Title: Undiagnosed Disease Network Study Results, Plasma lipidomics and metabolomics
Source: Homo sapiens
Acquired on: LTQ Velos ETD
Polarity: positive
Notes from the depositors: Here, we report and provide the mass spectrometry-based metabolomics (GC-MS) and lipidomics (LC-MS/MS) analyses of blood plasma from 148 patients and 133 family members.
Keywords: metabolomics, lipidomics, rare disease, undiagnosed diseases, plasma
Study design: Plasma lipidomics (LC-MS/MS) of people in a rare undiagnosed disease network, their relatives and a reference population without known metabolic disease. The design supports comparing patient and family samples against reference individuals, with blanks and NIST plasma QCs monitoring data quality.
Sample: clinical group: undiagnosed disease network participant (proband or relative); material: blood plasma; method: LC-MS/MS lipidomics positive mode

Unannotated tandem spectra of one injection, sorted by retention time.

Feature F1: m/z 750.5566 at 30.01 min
613.7131 (Intensität 14)
626.5555 (Intensität 22)
663.4919 (Intensität 20)
665.4007 (Intensität 17)
690.2822 (Intensität 36)
692.3972 (Intensität 39)
731.9839 (Intensität 19)
732.6213 (Intensität 42)
733.6416 (Intensität 24)
750.5515 (Intensität 100)

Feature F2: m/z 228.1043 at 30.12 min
97.9794 (Intensität 20)
155.9727 (Intensität 27)
168.0788 (Intensität 100)
170.1758 (Intensität 58)
182.1971 (Intensität 30)
184.0890 (Intensität 19)
187.2003 (Intensität 37)
193.1750 (Intensität 25)
210.2354 (Intensität 91)
211.1649 (Intensität 75)

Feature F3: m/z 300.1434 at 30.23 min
112.0844 (Intensität 18)
114.0398 (Intensität 13)
180.1130 (Intensität 12)
196.0064 (Intensität 20)
222.0980 (Intensität 18)
238.1649 (Intensität 18)
239.9674 (Intensität 43)
254.0138 (Intensität 16)
282.2278 (Intensität 99)
283.1130 (Intensität 100)

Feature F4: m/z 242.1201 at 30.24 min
145.1194 (Intensität 7)
168.8995 (Intensität 28)
181.0527 (Intensität 13)
182.0022 (Intensität 100)
183.1197 (Intensität 36)
184.0215 (Intensität 11)
196.0172 (Intensität 12)
200.1636 (Intensität 27)
224.0805 (Intensität 62)
225.0971 (Intensität 19)

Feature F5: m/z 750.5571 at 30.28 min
614.9669 (Intensität 35)
626.5256 (Intensität 45)
663.5502 (Intensität 52)
665.2543 (Intensität 47)
690.3439 (Intensität 58)
691.3871 (Intensität 55)
692.4419 (Intensität 100)
731.8045 (Intensität 48)
732.6533 (Intensität 83)
733.6244 (Intensität 55)

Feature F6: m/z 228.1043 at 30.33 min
167.0268 (Intensität 31)
168.0296 (Intensität 48)
170.1753 (Intensität 58)
175.1133 (Intensität 24)
182.2116 (Intensität 45)
186.1606 (Intensität 21)
187.0867 (Intensität 53)
193.1130 (Intensität 30)
210.2272 (Intensität 100)
211.2454 (Intensität 53)

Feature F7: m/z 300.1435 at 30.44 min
139.1696 (Intensität 32)
155.0586 (Intensität 38)
168.0698 (Intensität 21)
209.1294 (Intensität 21)
245.2253 (Intensität 46)
257.9347 (Intensität 44)
264.1054 (Intensität 18)
276.9874 (Intensität 17)
282.0388 (Intensität 47)
283.0406 (Intensität 100)

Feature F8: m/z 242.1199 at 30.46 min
98.0842 (Intensität 17)
122.9908 (Intensität 10)
169.1279 (Intensität 21)
182.0595 (Intensität 100)
183.0475 (Intensität 18)
196.1790 (Intensität 18)
199.7667 (Intensität 33)
206.0891 (Intensität 13)
224.1151 (Intensität 76)
225.1493 (Intensität 49)

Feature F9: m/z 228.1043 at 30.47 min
151.1042 (Intensität 14)
168.1253 (Intensität 50)
169.1105 (Intensität 44)
170.1352 (Intensität 58)
186.1735 (Intensität 35)
187.0457 (Intensität 17)
192.1704 (Intensität 18)
200.1487 (Intensität 20)
210.1482 (Intensität 100)
211.2150 (Intensität 55)

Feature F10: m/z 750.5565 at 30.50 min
94.1130 (Intensität 4)
99.9004 (Intensität 4)
162.9873 (Intensität 4)
244.9885 (Intensität 4)
278.0706 (Intensität 4)
303.2288 (Intensität 100)
304.2328 (Intensität 19)
446.0725 (Intensität 5)
620.1792 (Intensität 4)

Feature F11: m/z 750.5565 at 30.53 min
303.1984 (Intensität 100)
304.2422 (Intensität 12)
607.0533 (Intensität 4)
614.2112 (Intensität 5)
615.0356 (Intensität 4)
665.2555 (Intensität 5)
690.4556 (Intensität 11)
692.4423 (Intensität 10)
732.5060 (Intensität 14)
733.6093 (Intensität 6)

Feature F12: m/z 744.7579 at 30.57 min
184.0740 (Intensität 73)
221.0479 (Intensität 67)
222.0478 (Intensität 37)
237.0423 (Intensität 100)
238.0408 (Intensität 68)
239.0565 (Intensität 42)
253.0373 (Intensität 41)
383.2913 (Intensität 35)
493.2314 (Intensität 56)
744.7670 (Intensität 75)

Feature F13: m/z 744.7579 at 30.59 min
447.4353 (Intensität 17)
473.3649 (Intensität 8)
474.2780 (Intensität 8)
603.5368 (Intensität 7)
684.6288 (Intensität 12)
686.5625 (Intensität 8)
702.6205 (Intensität 9)
725.9606 (Intensität 8)
726.6658 (Intensität 31)
727.7205 (Intensität 100)

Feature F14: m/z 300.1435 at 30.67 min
106.0579 (Intensität 18)
158.9067 (Intensität 8)
193.1075 (Intensität 11)
227.0825 (Intensität 14)
239.9069 (Intensität 23)
241.0512 (Intensität 24)
257.9752 (Intensität 8)
280.3516 (Intensität 14)
282.0894 (Intensität 62)
283.0828 (Intensität 100)

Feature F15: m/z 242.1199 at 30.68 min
98.1303 (Intensität 16)
169.0655 (Intensität 11)
181.9762 (Intensität 100)
182.9936 (Intensität 15)
184.1052 (Intensität 9)
196.1024 (Intensität 15)
200.2052 (Intensität 17)
206.1118 (Intensität 14)
224.1254 (Intensität 56)
225.1847 (Intensität 26)

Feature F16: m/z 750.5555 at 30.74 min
615.2120 (Intensität 39)
663.5336 (Intensität 61)
665.1648 (Intensität 48)
690.2940 (Intensität 61)
692.2827 (Intensität 100)
704.5613 (Intensität 34)
715.5907 (Intensität 35)
731.7668 (Intensität 44)
732.5271 (Intensität 92)
733.5467 (Intensität 63)

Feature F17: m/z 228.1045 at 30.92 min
127.9719 (Intensität 13)
166.0963 (Intensität 33)
168.0367 (Intensität 68)
169.1458 (Intensität 50)
170.1190 (Intensität 52)
186.8743 (Intensität 28)
192.0969 (Intensität 63)
193.1313 (Intensität 13)
210.1051 (Intensität 100)
211.1222 (Intensität 68)

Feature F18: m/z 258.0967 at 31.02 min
128.1243 (Intensität 10)
158.1226 (Intensität 11)
198.1206 (Intensität 35)
212.1577 (Intensität 17)
215.0477 (Intensität 8)
216.0813 (Intensität 20)
223.1844 (Intensität 14)
239.1353 (Intensität 13)
240.1648 (Intensität 90)
241.1491 (Intensität 100)

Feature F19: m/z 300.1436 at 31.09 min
125.8841 (Intensität 43)
140.1768 (Intensität 22)
171.0873 (Intensität 23)
193.0246 (Intensität 60)
204.0223 (Intensität 20)
212.0852 (Intensität 27)
222.8975 (Intensität 100)
258.2050 (Intensität 27)
282.3239 (Intensität 68)
283.1998 (Intensität 62)

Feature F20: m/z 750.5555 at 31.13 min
615.1115 (Intensität 25)
620.2637 (Intensität 25)
665.1876 (Intensität 62)
690.4136 (Intensität 100)
691.4264 (Intensität 29)
692.3892 (Intensität 39)
714.3659 (Intensität 40)
715.6785 (Intensität 27)
732.5693 (Intensität 78)
733.5203 (Intensität 50)

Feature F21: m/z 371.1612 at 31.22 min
129.0437 (Intensität 32)
147.0459 (Intensität 45)
241.0849 (Intensität 38)
259.2190 (Intensität 100)
268.3030 (Intensität 38)
283.1788 (Intensität 36)
289.0924 (Intensität 38)
311.1628 (Intensität 32)
312.0599 (Intensität 38)
353.0745 (Intensität 99)

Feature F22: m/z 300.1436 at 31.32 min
169.0966 (Intensität 15)
175.1798 (Intensität 25)
180.9561 (Intensität 47)
199.1839 (Intensität 34)
211.9435 (Intensität 19)
215.0236 (Intensität 14)
224.9425 (Intensität 29)
240.0600 (Intensität 23)
245.2002 (Intensität 100)
283.2672 (Intensität 50)

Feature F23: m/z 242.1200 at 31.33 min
156.1064 (Intensität 4)
169.1452 (Intensität 11)
181.8928 (Intensität 100)
183.0190 (Intensität 18)
184.0575 (Intensität 5)
196.1219 (Intensität 6)
200.0170 (Intensität 12)
206.1313 (Intensität 5)
224.1558 (Intensität 38)
225.1729 (Intensität 17)

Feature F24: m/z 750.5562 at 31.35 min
614.2657 (Intensität 38)
626.5861 (Intensität 29)
663.5248 (Intensität 31)
665.4431 (Intensität 30)
690.5135 (Intensität 33)
692.2425 (Intensität 55)
693.2141 (Intensität 27)
732.4774 (Intensität 100)
733.6105 (Intensität 33)
741.3610 (Intensität 19)

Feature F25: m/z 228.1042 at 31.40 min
168.0184 (Intensität 76)
169.0674 (Intensität 41)
170.0438 (Intensität 50)
182.0680 (Intensität 44)
186.0258 (Intensität 25)
187.0058 (Intensität 67)
192.0602 (Intensität 35)
200.1415 (Intensität 29)
210.0378 (Intensität 100)
211.1085 (Intensität 69)

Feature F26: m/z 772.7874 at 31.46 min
475.4124 (Intensität 14)
492.4206 (Intensität 5)
636.3997 (Intensität 3)
712.6677 (Intensität 3)
754.6401 (Intensität 12)
755.6558 (Intensität 100)

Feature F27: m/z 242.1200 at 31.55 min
98.1358 (Intensität 7)
164.8030 (Intensität 7)
169.0757 (Intensität 16)
181.0576 (Intensität 8)
182.0222 (Intensität 100)
182.8708 (Intensität 18)
183.8992 (Intensität 15)
200.0611 (Intensität 14)
224.0326 (Intensität 67)
224.9286 (Intensität 21)

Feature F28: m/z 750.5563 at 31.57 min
614.1970 (Intensität 56)
663.3299 (Intensität 51)
665.3468 (Intensität 38)
690.3255 (Intensität 56)
691.3854 (Intensität 52)
692.4714 (Intensität 100)
715.6400 (Intensität 38)
731.3419 (Intensität 41)
732.3847 (Intensität 82)
733.3289 (Intensität 60)

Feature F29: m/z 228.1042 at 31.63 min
112.0634 (Intensität 12)
167.8750 (Intensität 43)
169.0549 (Intensität 49)
170.1230 (Intensität 32)
182.0299 (Intensität 25)
186.2207 (Intensität 28)
186.9740 (Intensität 44)
192.1587 (Intensität 54)
210.1340 (Intensität 100)
211.0746 (Intensität 72)

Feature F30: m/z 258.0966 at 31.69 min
198.0211 (Intensität 15)
200.0868 (Intensität 6)
202.0527 (Intensität 5)
213.1623 (Intensität 11)
213.9783 (Intensität 4)
216.2071 (Intensität 13)
230.1925 (Intensität 5)
239.3004 (Intensität 4)
240.1527 (Intensität 25)
241.1666 (Intensität 100)

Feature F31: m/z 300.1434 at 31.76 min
139.0637 (Intensität 20)
183.0096 (Intensität 11)
222.2359 (Intensität 24)
235.9218 (Intensität 21)
240.0752 (Intensität 54)
245.1718 (Intensität 27)
253.1396 (Intensität 9)
255.1553 (Intensität 15)
282.0422 (Intensität 59)
283.0670 (Intensität 100)

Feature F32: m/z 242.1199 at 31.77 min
169.0924 (Intensität 15)
181.9146 (Intensität 100)
183.0975 (Intensität 22)
184.0233 (Intensität 7)
196.0406 (Intensität 10)
200.0754 (Intensität 14)
206.0800 (Intensität 12)
223.2156 (Intensität 7)
224.1567 (Intensität 51)
225.2413 (Intensität 29)

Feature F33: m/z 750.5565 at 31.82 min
614.0813 (Intensität 53)
626.6250 (Intensität 41)
665.1688 (Intensität 66)
690.6441 (Intensität 72)
692.4103 (Intensität 93)
715.5596 (Intensität 51)
731.9544 (Intensität 52)
732.7466 (Intensität 100)
733.5259 (Intensität 92)
741.3292 (Intensität 32)

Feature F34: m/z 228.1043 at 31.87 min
140.1387 (Intensität 18)
168.0359 (Intensität 48)
169.0399 (Intensität 27)
169.9141 (Intensität 84)
175.0479 (Intensität 21)
186.9406 (Intensität 43)
192.0727 (Intensität 56)
193.1622 (Intensität 31)
210.0890 (Intensität 100)
211.0790 (Intensität 90)

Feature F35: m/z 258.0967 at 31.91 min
128.0286 (Intensität 11)
158.0492 (Intensität 8)
169.0790 (Intensität 15)
190.1671 (Intensität 9)
199.0686 (Intensität 16)
213.1064 (Intensität 11)
216.0581 (Intensität 10)
230.1088 (Intensität 8)
240.2827 (Intensität 92)
241.1669 (Intensität 100)

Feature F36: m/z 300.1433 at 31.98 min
80.9602 (Intensität 10)
194.0819 (Intensität 18)
203.8755 (Intensität 25)
237.2030 (Intensität 14)
245.0508 (Intensität 52)
254.1828 (Intensität 12)
257.1140 (Intensität 19)
258.0262 (Intensität 42)
282.1508 (Intensität 58)
283.1580 (Intensität 100)

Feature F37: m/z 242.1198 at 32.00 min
155.0481 (Intensität 9)
169.0729 (Intensität 13)
181.9614 (Intensität 100)
182.9625 (Intensität 13)
184.0999 (Intensität 14)
199.9873 (Intensität 18)
206.1669 (Intensität 8)
223.0751 (Intensität 11)
224.0415 (Intensität 47)
224.9832 (Intensität 32)

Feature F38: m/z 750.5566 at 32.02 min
614.2706 (Intensität 17)
615.0277 (Intensität 19)
663.2792 (Intensität 24)
664.7966 (Intensität 27)
665.5247 (Intensität 30)
690.4495 (Intensität 56)
691.3397 (Intensität 23)
692.4669 (Intensität 73)
732.3219 (Intensität 100)
733.3502 (Intensität 29)

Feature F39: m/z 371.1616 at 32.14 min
129.0513 (Intensität 41)
146.9413 (Intensität 30)
208.9670 (Intensität 29)
259.1616 (Intensität 53)
268.3212 (Intensität 40)
283.2325 (Intensität 36)
289.0256 (Intensität 34)
325.2434 (Intensität 31)
353.2381 (Intensität 100)
355.1263 (Intensität 34)

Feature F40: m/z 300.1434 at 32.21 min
154.9846 (Intensität 42)
212.2197 (Intensität 20)
239.1240 (Intensität 35)
239.9420 (Intensität 20)
241.1212 (Intensität 65)
258.0304 (Intensität 45)
278.0315 (Intensität 17)
283.1719 (Intensität 100)
285.3192 (Intensität 17)
300.1411 (Intensität 60)

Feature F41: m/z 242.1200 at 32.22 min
97.9479 (Intensität 7)
169.0652 (Intensität 9)
181.9713 (Intensität 100)
183.0782 (Intensität 12)
184.0609 (Intensität 9)
196.1689 (Intensität 9)
200.0670 (Intensität 11)
223.1203 (Intensität 9)
224.1780 (Intensität 39)
225.1502 (Intensität 16)

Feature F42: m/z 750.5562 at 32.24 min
663.4297 (Intensität 29)
665.3409 (Intensität 50)
690.5607 (Intensität 50)
691.3848 (Intensität 49)
692.3448 (Intensität 73)
693.4080 (Intensität 31)
714.5588 (Intensität 35)
731.7384 (Intensität 28)
732.4832 (Intensität 100)
733.6552 (Intensität 46)

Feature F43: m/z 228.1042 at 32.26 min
112.1147 (Intensität 18)
167.9671 (Intensität 67)
169.1858 (Intensität 28)
170.1216 (Intensität 56)
171.1927 (Intensität 21)
186.1041 (Intensität 15)
192.1763 (Intensität 15)
200.1618 (Intensität 14)
210.1523 (Intensität 100)
211.1480 (Intensität 66)

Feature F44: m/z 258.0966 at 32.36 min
140.1293 (Intensität 9)
184.1884 (Intensität 18)
198.1625 (Intensität 11)
199.1454 (Intensität 12)
211.1393 (Intensität 6)
223.1650 (Intensität 11)
235.9510 (Intensität 6)
239.2600 (Intensität 7)
240.1212 (Intensität 75)
241.1426 (Intensität 100)

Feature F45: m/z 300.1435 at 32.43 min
114.1171 (Intensität 11)
131.0022 (Intensität 15)
168.1571 (Intensität 17)
187.1526 (Intensität 18)
236.2625 (Intensität 11)
240.2118 (Intensität 38)
244.9395 (Intensität 28)
265.0505 (Intensität 11)
282.2470 (Intensität 11)
283.2393 (Intensität 100)

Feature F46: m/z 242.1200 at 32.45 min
142.0216 (Intensität 12)
169.0748 (Intensität 15)
181.2196 (Intensität 11)
181.9370 (Intensität 100)
183.0897 (Intensität 12)
200.0205 (Intensität 19)
206.1469 (Intensität 11)
223.2307 (Intensität 16)
224.1475 (Intensität 58)
225.1572 (Intensität 35)

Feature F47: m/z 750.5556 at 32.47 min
613.8251 (Intensität 27)
626.5214 (Intensität 34)
663.4990 (Intensität 49)
665.2738 (Intensität 52)
690.3937 (Intensität 63)
691.2365 (Intensität 28)
692.4344 (Intensität 100)
731.6992 (Intensität 30)
732.5130 (Intensität 76)
733.5599 (Intensität 40)

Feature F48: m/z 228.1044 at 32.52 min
114.9100 (Intensität 13)
154.1424 (Intensität 14)
168.0289 (Intensität 68)
169.1581 (Intensität 18)
170.0816 (Intensität 46)
182.1671 (Intensität 27)
192.1298 (Intensität 62)
193.2110 (Intensität 18)
210.1475 (Intensität 100)
211.2010 (Intensität 88)

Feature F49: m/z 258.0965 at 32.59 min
81.0864 (Intensität 6)
157.8691 (Intensität 6)
198.0683 (Intensität 10)
199.2263 (Intensität 7)
200.0303 (Intensität 10)
213.1724 (Intensität 9)
216.2737 (Intensität 12)
223.2195 (Intensität 13)
240.1864 (Intensität 80)
241.1178 (Intensität 100)

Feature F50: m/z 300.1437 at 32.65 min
112.0892 (Intensität 14)
167.2110 (Intensität 28)
204.8720 (Intensität 13)
211.1749 (Intensität 18)
240.1054 (Intensität 27)
242.0987 (Intensität 22)
245.0282 (Intensität 61)
258.9039 (Intensität 38)
282.2062 (Intensität 50)
283.2112 (Intensität 100)

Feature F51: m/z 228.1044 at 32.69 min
111.8490 (Intensität 10)
156.1303 (Intensität 9)
168.0252 (Intensität 69)
169.9870 (Intensität 59)
186.1927 (Intensität 21)
187.0695 (Intensität 42)
192.2223 (Intensität 43)
193.1256 (Intensität 20)
210.1682 (Intensität 100)
211.1525 (Intensität 37)

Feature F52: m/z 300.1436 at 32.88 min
114.1033 (Intensität 25)
137.9516 (Intensität 43)
142.0763 (Intensität 6)
210.0894 (Intensität 19)
239.9690 (Intensität 10)
244.8524 (Intensität 18)
254.2315 (Intensität 6)
271.1808 (Intensität 14)
282.1313 (Intensität 37)
283.2688 (Intensität 100)

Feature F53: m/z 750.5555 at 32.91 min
614.2596 (Intensität 33)
614.9427 (Intensität 25)
663.3968 (Intensität 37)
665.2852 (Intensität 40)
690.2652 (Intensität 38)
691.3239 (Intensität 37)
692.3322 (Intensität 49)
715.6382 (Intensität 24)
732.5770 (Intensität 100)
733.5179 (Intensität 33)

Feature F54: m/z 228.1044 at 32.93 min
134.0467 (Intensität 14)
168.0039 (Intensität 40)
169.0779 (Intensität 34)
170.0008 (Intensität 34)
182.0975 (Intensität 31)
186.0265 (Intensität 38)
187.0947 (Intensität 36)
192.1779 (Intensität 31)
210.1240 (Intensität 100)
211.0623 (Intensität 90)

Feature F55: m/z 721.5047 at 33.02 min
123.0416 (Intensität 53)
181.0846 (Intensität 44)
195.0988 (Intensität 37)
197.0780 (Intensität 39)
357.1472 (Intensität 67)
371.1619 (Intensität 100)
372.1648 (Intensität 41)
385.1783 (Intensität 37)
469.2014 (Intensität 31)
661.4280 (Intensität 29)

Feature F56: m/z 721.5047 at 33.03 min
591.3129 (Intensität 34)
595.4035 (Intensität 41)
633.3814 (Intensität 27)
636.3458 (Intensität 55)
637.1964 (Intensität 22)
647.5057 (Intensität 22)
661.6119 (Intensität 61)
663.4164 (Intensität 34)
702.4040 (Intensität 30)
703.5712 (Intensität 100)

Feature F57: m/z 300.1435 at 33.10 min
80.9234 (Intensität 42)
113.0730 (Intensität 67)
171.0162 (Intensität 36)
180.2229 (Intensität 44)
206.2513 (Intensität 53)
210.0863 (Intensität 48)
240.1819 (Intensität 35)
282.1476 (Intensität 37)
283.1607 (Intensität 100)
283.7673 (Intensität 37)

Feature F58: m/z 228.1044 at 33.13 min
114.0954 (Intensität 26)
167.9728 (Intensität 48)
170.1040 (Intensität 42)
182.1647 (Intensität 30)
185.8094 (Intensität 29)
187.0321 (Intensität 51)
192.1133 (Intensität 59)
200.1082 (Intensität 33)
210.1290 (Intensität 100)
211.1265 (Intensität 78)

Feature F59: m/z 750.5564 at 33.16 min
614.3322 (Intensität 53)
662.7847 (Intensität 41)
663.4979 (Intensität 42)
665.1620 (Intensität 26)
690.5666 (Intensität 65)
691.3812 (Intensität 40)
692.2605 (Intensität 70)
693.3825 (Intensität 33)
732.5339 (Intensität 100)
733.6082 (Intensität 57)

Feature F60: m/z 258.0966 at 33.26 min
128.0009 (Intensität 12)
170.1548 (Intensität 5)
198.0605 (Intensität 16)
199.2169 (Intensität 6)
212.1413 (Intensität 9)
213.1046 (Intensität 11)
216.0426 (Intensität 13)
216.9786 (Intensität 6)
240.0697 (Intensität 62)
241.0906 (Intensität 100)

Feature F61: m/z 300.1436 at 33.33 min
125.0192 (Intensität 24)
200.1214 (Intensität 31)
222.9472 (Intensität 22)
240.0448 (Intensität 24)
241.0455 (Intensität 17)
244.8055 (Intensität 19)
264.2383 (Intensität 14)
269.3164 (Intensität 14)
282.3096 (Intensität 58)
283.2477 (Intensität 100)

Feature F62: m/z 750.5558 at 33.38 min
614.1141 (Intensität 56)
663.3226 (Intensität 45)
665.1971 (Intensität 65)
690.5060 (Intensität 62)
692.3713 (Intensität 75)
714.2086 (Intensität 35)
715.3958 (Intensität 59)
731.9542 (Intensität 66)
732.6190 (Intensität 100)
733.5682 (Intensität 82)

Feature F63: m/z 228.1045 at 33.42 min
167.9491 (Intensität 73)
169.1297 (Intensität 34)
170.0684 (Intensität 82)
182.0981 (Intensität 31)
186.2198 (Intensität 11)
186.9550 (Intensität 84)
192.0775 (Intensität 21)
193.2208 (Intensität 28)
209.9215 (Intensität 100)
211.1355 (Intensität 42)

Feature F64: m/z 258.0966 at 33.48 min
128.0472 (Intensität 13)
171.0444 (Intensität 10)
175.1914 (Intensität 6)
197.9567 (Intensität 15)
212.2100 (Intensität 8)
213.1398 (Intensität 8)
216.1118 (Intensität 8)
223.0807 (Intensität 14)
240.1788 (Intensität 46)
241.1061 (Intensität 100)

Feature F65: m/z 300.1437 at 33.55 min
156.0630 (Intensität 21)
167.8624 (Intensität 17)
200.0627 (Intensität 25)
217.9752 (Intensität 35)
240.1617 (Intensität 19)
258.1213 (Intensität 41)
260.0857 (Intensität 30)
265.0941 (Intensität 18)
282.2390 (Intensität 100)
283.1284 (Intensität 92)

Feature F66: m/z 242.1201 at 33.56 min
98.1214 (Intensität 8)
141.9178 (Intensität 7)
169.0541 (Intensität 9)
181.9897 (Intensität 100)
182.9424 (Intensität 19)
198.1571 (Intensität 6)
199.2119 (Intensität 9)
200.1349 (Intensität 16)
224.2227 (Intensität 56)
225.2421 (Intensität 27)

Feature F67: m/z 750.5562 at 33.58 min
626.6887 (Intensität 15)
663.5070 (Intensität 16)
665.3317 (Intensität 19)
690.4990 (Intensität 30)
692.1951 (Intensität 43)
715.6481 (Intensität 19)
731.7551 (Intensität 26)
732.5660 (Intensität 52)
733.6566 (Intensität 21)
750.5538 (Intensität 100)

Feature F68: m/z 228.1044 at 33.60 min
168.0028 (Intensität 54)
169.0648 (Intensität 48)
170.0845 (Intensität 40)
182.1786 (Intensität 26)
186.1039 (Intensität 19)
186.9120 (Intensität 35)
192.0589 (Intensität 22)
205.0746 (Intensität 24)
210.1322 (Intensität 100)
211.1998 (Intensität 78)

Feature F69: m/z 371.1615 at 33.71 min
128.9402 (Intensität 40)
209.1585 (Intensität 53)
241.2157 (Intensität 38)
259.2269 (Intensität 74)
268.2533 (Intensität 48)
283.0958 (Intensität 60)
289.0409 (Intensität 44)
311.2466 (Intensität 46)
353.1593 (Intensität 100)
354.1674 (Intensität 40)

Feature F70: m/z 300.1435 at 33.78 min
114.0574 (Intensität 11)
137.0634 (Intensität 12)
138.9872 (Intensität 15)
166.0145 (Intensität 15)
179.0796 (Intensität 11)
241.8651 (Intensität 12)
255.2603 (Intensität 11)
265.1377 (Intensität 14)
282.1076 (Intensität 100)
283.1972 (Intensität 42)

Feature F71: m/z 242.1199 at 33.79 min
98.0842 (Intensität 7)
169.1012 (Intensität 21)
181.9526 (Intensität 98)
182.9890 (Intensität 29)
196.1633 (Intensität 19)
199.1623 (Intensität 12)
200.1151 (Intensität 11)
206.1826 (Intensität 7)
223.9897 (Intensität 100)
225.2060 (Intensität 15)

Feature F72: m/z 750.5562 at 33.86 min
614.4281 (Intensität 31)
663.4359 (Intensität 40)
664.6797 (Intensität 27)
665.3246 (Intensität 45)
690.4895 (Intensität 59)
691.3364 (Intensität 25)
692.3162 (Intensität 100)
714.1797 (Intensität 27)
732.4421 (Intensität 54)
733.5239 (Intensität 32)

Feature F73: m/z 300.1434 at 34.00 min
82.9514 (Intensität 13)
107.8555 (Intensität 36)
205.1273 (Intensität 16)
208.0890 (Intensität 15)
238.2854 (Intensität 11)
240.3009 (Intensität 24)
256.0899 (Intensität 13)
282.1530 (Intensität 50)
283.1959 (Intensität 100)
297.1033 (Intensität 20)

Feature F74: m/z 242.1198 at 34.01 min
98.0270 (Intensität 18)
169.0665 (Intensität 18)
181.9354 (Intensität 100)
182.9315 (Intensität 16)
184.2070 (Intensität 10)
194.9791 (Intensität 7)
200.1010 (Intensität 18)
206.0686 (Intensität 11)
224.1186 (Intensität 77)
225.1630 (Intensität 24)

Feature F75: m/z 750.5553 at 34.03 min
125.9061 (Intensität 74)
178.2140 (Intensität 71)
213.8103 (Intensität 77)
223.0408 (Intensität 100)
404.3867 (Intensität 86)
438.7524 (Intensität 90)
572.1208 (Intensität 93)
747.9526 (Intensität 84)

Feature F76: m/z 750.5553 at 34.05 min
614.0264 (Intensität 39)
615.1350 (Intensität 28)
626.4706 (Intensität 35)
663.2737 (Intensität 41)
665.1788 (Intensität 72)
690.3329 (Intensität 69)
691.2621 (Intensität 51)
692.2972 (Intensität 100)
732.5207 (Intensität 86)
733.5451 (Intensität 47)
